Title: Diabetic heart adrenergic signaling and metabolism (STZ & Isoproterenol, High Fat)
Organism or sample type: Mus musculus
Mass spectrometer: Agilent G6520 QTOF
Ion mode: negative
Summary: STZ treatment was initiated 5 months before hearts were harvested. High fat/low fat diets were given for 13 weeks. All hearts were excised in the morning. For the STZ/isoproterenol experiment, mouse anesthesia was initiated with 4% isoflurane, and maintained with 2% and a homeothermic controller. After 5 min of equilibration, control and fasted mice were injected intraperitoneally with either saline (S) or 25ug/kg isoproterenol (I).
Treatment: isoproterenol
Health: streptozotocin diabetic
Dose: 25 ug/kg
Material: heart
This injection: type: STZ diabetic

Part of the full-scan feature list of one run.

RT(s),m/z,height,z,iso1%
15,309.204,1.2e3,-,-
23,331.247,1.2e3,-,-
24,271.085,8.6e2,-,-
26,247.033,1.1e3,-,-
26,233.033,8.5e2,-,-
26,329.230,8.3e2,-,-
29,619.561,1.1e3,-,-
31,836.520,9.3e2,-,-
33,247.029,1.1e3,-,-
34,443.113,1.6e3,1,38
34,601.209,9.0e2,-,-
37,232.990,1.1e3,-,-
38,600.210,1.4e3,-,-
38,699.497,9.3e2,-,-
39,391.270,9.8e2,-,-
43,819.578,9.7e2,-,-
43,888.527,8.9e2,-,-
46,247.033,1.3e3,-,-
46,465.107,1.3e3,-,-
46,676.465,8.5e2,-,-
48,289.044,1.0e3,-,-
52,870.568,8.8e2,-,-
53,247.036,1.1e3,-,-
54,146.018,9.6e2,-,-
58,619.560,1.1e3,-,-
62,794.529,1.3e3,-,-
62,289.043,9.6e2,-,-
62,636.187,8.5e2,-,-
64,653.452,9.3e2,-,-
67,886.519,1.0e3,-,-
68,873.566,1.3e3,-,-
72,885.516,1.6e3,-,-
73,874.546,1.2e3,-,-
73,846.568,1.0e3,-,-
73,198.944,8.6e2,-,-
74,604.490,1.0e3,-,-
75,678.456,8.4e2,-,-
76,873.565,1.3e3,-,-
77,820.560,1.0e3,-,-
78,256.222,9.8e2,-,-
79,898.587,2.4e3,-,-
79,836.525,9.9e2,-,-
79,868.553,8.9e2,-,-
80,849.477,1.1e3,-,-
80,704.466,9.1e2,-,-
81,637.182,1.2e3,-,-
83,678.464,9.3e2,-,-
86,703.472,1.3e3,-,-
86,247.035,1.1e3,-,-
87,751.511,1.3e3,-,-
88,899.585,1.3e3,1,44
88,636.183,1.1e3,-,-
88,391.271,9.3e2,-,-
90,675.450,3.7e3,1,45
90,637.186,9.4e2,-,-
91,824.478,2.3e3,-,-
91,683.562,1.4e3,-,-
91,874.551,1.2e3,-,-
91,826.470,1.1e3,-,-
91,678.459,1.0e3,-,-
92,701.474,1.9e3,1,62
93,820.556,9.4e2,1,80
93,725.508,9.1e2,-,-
93,679.471,8.4e2,-,-
94,699.493,1.6e3,-,-
94,650.545,1.6e3,-,-
94,874.562,1.2e3,-,-
94,465.112,1.0e3,-,-
94,585.320,8.8e2,-,-
95,590.526,3.2e3,1,52
95,677.457,2.3e3,-,-
95,442.115,1.4e3,-,-
95,271.086,1.0e3,-,-
95,519.089,9.7e2,-,-
96,309.207,2.5e3,1,28
96,825.484,1.5e3,-,-
96,716.495,1.3e3,-,-
96,832.466,8.6e2,-,-
97,777.521,1.2e3,-,-
97,684.563,1.1e3,1,52
98,788.499,1.2e3,1,44
98,275.090,1.0e3,-,-
99,233.031,1.4e3,-,-
99,136.882,1.3e3,-,-
99,232.988,1.1e3,-,-
99,291.087,8.3e2,-,-
100,122.959,4.7e3,-,-
100,180.919,1.2e3,-,-
100,138.932,1.1e3,-,-
100,486.225,1.1e3,-,-
100,390.109,9.9e2,-,-
100,402.124,9.3e2,-,-
100,501.232,9.1e2,-,-
100,431.161,8.9e2,-,-
101,345.073,4.7e3,-,-
101,339.017,2.0e3,-,-
101,288.054,8.5e2,-,-
102,274.038,3.2e3,1,20
102,347.073,1.7e3,-,-
102,116.957,1.7e3,-,-
102,388.115,1.5e3,-,-
102,331.086,1.2e3,-,-
102,372.118,8.8e2,-,-
102,423.085,8.5e2,-,-
102,488.236,8.3e2,-,-
103,247.029,4.3e3,1,13
103,325.007,3.2e3,1,23
103,188.928,2.1e3,-,-
103,470.235,1.1e3,-,-
103,246.886,1.0e3,-,-
103,160.832,8.8e2,-,-
103,503.253,8.7e2,-,-
104,232.912,3.2e3,-,-
104,141.007,3.2e3,-,-
104,487.256,1.3e3,-,-
104,208.924,1.1e3,-,-
104,162.830,1.0e3,-,-
104,164.968,9.0e2,-,-
105,286.896,1.2e3,-,-
105,529.261,1.0e3,-,-
105,447.237,9.6e2,-,-
106,850.489,1.3e3,-,-
106,355.096,1.3e3,-,-
107,965.965,1.9e3,1,23
107,204.901,1.2e3,-,-
107,199.793,9.1e2,-,-
107,176.972,8.5e2,-,-
107,519.230,8.3e2,-,-
108,197.796,2.0e3,-,-
108,407.250,9.0e2,-,-
108,136.926,8.5e2,-,-
109,433.272,1.3e3,-,-
109,825.470,9.9e2,-,-
110,195.799,1.7e3,-,-
110,314.087,1.3e3,-,-
110,469.210,1.2e3,-,-
110,447.244,1.1e3,-,-
111,523.265,1.4e3,-,-
111,601.299,1.0e3,-,-
112,577.314,3.2e3,-,-
112,521.248,1.6e3,-,-
112,535.204,1.1e3,-,-
112,585.182,8.5e2,-,-
113,533.278,1.2e3,-,-
113,468.228,1.0e3,-,-
114,655.533,4.4e3,-,-
114,457.217,3.7e3,1,31
114,575.303,3.2e3,1,41
114,680.545,2.4e3,-,-
114,494.297,2.3e3,-,-
114,495.210,2.0e3,-,-
114,493.206,1.6e3,-,-
114,547.276,1.6e3,-,-
114,568.313,1.2e3,-,-
114,681.537,1.2e3,-,-
115,480.288,4.2e3,-,-
115,507.231,2.7e3,-,-
115,508.237,2.7e3,-,-
115,621.295,2.1e3,-,-
115,431.199,2.0e3,-,-
115,493.200,1.8e3,-,-
115,440.234,1.6e3,-,-
115,467.194,1.4e3,-,-
115,539.207,1.3e3,-,-
115,623.300,1.1e3,-,-
115,519.240,1.1e3,-,-
115,506.300,9.9e2,-,-
115,588.260,9.3e2,-,-
115,485.251,9.3e2,-,-
116,517.202,2.2e3,-,-
116,459.230,2.1e3,-,-
116,508.315,2.1e3,-,-
116,464.279,2.0e3,-,-
116,511.201,1.9e3,-,-
116,824.490,1.8e3,-,-
116,509.240,1.6e3,-,-
116,574.285,1.4e3,-,-
116,549.272,1.4e3,-,-
116,518.281,1.4e3,-,-
116,455.198,1.3e3,-,-
116,545.280,8.8e2,-,-
116,652.518,8.8e2,-,-
117,390.245,3.7e3,-,-
117,675.450,3.2e3,1,60
117,528.285,2.8e3,-,-
117,703.470,2.5e3,-,-
117,483.230,2.1e3,1,51
117,596.278,1.6e3,1,46
117,898.589,1.5e3,-,-
117,60.989,1.5e3,-,-
117,603.936,1.4e3,-,-
117,489.236,1.1e3,-,-
117,449.160,9.5e2,-,-
117,455.290,9.5e2,-,-
117,357.914,8.8e2,-,-
117,498.209,8.4e2,-,-
118,566.299,4.7e3,1,40
118,242.163,4.0e3,-,-
118,629.502,4.0e3,1,37
118,564.512,3.9e3,1,39
